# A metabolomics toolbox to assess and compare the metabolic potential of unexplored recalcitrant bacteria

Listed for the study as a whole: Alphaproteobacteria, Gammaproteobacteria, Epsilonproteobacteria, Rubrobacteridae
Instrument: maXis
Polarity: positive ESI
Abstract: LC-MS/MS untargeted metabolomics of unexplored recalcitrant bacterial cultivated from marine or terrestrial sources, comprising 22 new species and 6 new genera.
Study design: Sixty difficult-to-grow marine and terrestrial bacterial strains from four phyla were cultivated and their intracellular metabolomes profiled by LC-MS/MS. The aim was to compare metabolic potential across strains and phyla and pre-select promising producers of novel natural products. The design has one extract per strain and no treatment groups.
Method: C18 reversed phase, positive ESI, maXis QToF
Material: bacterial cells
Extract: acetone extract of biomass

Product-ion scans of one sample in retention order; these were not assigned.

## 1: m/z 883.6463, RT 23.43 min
883.6459 : 999

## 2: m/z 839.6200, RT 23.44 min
839.6205 : 999

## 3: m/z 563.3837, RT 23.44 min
563.3830 : 999 | 561.3965 : 114 | 226.9516 : 40

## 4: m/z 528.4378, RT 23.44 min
528.4384 : 999 | 526.4529 : 58 | 288.2310 : 42

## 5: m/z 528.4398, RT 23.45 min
528.4383 : 999 | 526.4522 : 76 | 288.2299 : 28

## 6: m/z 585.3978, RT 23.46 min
585.3970 : 999

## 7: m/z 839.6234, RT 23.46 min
839.6208 : 999 | 265.9630 : 29

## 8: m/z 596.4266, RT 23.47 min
528.4391 : 999 | 529.4426 : 349 | 594.4026 : 212 | 594.9038 : 171 | 550.4198 : 171 | 310.2138 : 89 | 551.4200 : 63 | 90.9770 : 62 | 530.4464 : 55 | 563.8874 : 32

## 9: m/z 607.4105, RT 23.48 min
607.4109 : 999 | 605.4250 : 44 | 227.2017 : 14 | 309.2789 : 11

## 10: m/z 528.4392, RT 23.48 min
528.4388 : 999 | 526.4529 : 78 | 288.2306 : 55

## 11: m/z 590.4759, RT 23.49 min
590.4761 : 999 | 588.3848 : 75 | 588.8870 : 57 | 348.2524 : 26

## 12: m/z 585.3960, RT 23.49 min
585.3984 : 999

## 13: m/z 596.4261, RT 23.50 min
528.4395 : 999 | 529.4425 : 366 | 594.4035 : 204 | 594.9055 : 190 | 550.4205 : 133 | 90.9768 : 107 | 310.2121 : 59 | 551.4255 : 53 | 530.4451 : 38

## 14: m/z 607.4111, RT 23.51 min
607.4105 : 999 | 605.4231 : 33 | 227.2008 : 23 | 309.2794 : 11

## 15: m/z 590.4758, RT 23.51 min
590.4762 : 999 | 588.3857 : 60 | 588.8855 : 41 | 348.2520 : 31 | 588.9233 : 24

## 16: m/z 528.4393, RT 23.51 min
528.4392 : 999 | 526.4536 : 47 | 288.2310 : 39

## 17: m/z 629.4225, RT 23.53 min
629.4225 : 999 | 227.2006 : 23 | 309.2773 : 13

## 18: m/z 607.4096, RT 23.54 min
607.4095 : 999 | 605.4218 : 37 | 227.1996 : 21 | 309.2791 : 9 | 575.3749 : 9

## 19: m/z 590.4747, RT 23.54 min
590.4755 : 999 | 588.3839 : 65 | 588.8847 : 54 | 588.4202 : 42 | 588.9240 : 35

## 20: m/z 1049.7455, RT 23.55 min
1049.7466 : 999 | 769.5043 : 36

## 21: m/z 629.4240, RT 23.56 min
629.4229 : 999 | 227.2007 : 29 | 309.2784 : 13

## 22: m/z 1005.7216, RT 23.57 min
1005.7194 : 999 | 1004.2067 : 27 | 1003.2016 : 22

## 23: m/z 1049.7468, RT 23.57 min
1049.7463 : 999 | 769.5038 : 36

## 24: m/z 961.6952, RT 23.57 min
961.6934 : 999

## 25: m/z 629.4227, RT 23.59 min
629.4242 : 999 | 227.2006 : 25 | 309.2796 : 20

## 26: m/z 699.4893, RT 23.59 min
699.4875 : 999 | 669.4782 : 203 | 670.4818 : 88 | 120.0036 : 70 | 312.2266 : 30 | 427.2549 : 30 | 226.9520 : 28 | 671.4861 : 25 | 457.2635 : 23

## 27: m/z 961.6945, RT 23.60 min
961.6951 : 999

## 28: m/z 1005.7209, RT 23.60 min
1005.7216 : 999 | 1004.2019 : 23

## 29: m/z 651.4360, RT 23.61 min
651.4375 : 999 | 649.4603 : 89 | 309.2788 : 26 | 227.1993 : 23 | 571.3636 : 13

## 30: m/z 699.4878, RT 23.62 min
699.4886 : 999 | 669.4791 : 279 | 670.4811 : 108 | 120.0028 : 67 | 427.2543 : 42 | 312.2288 : 35 | 226.9519 : 25
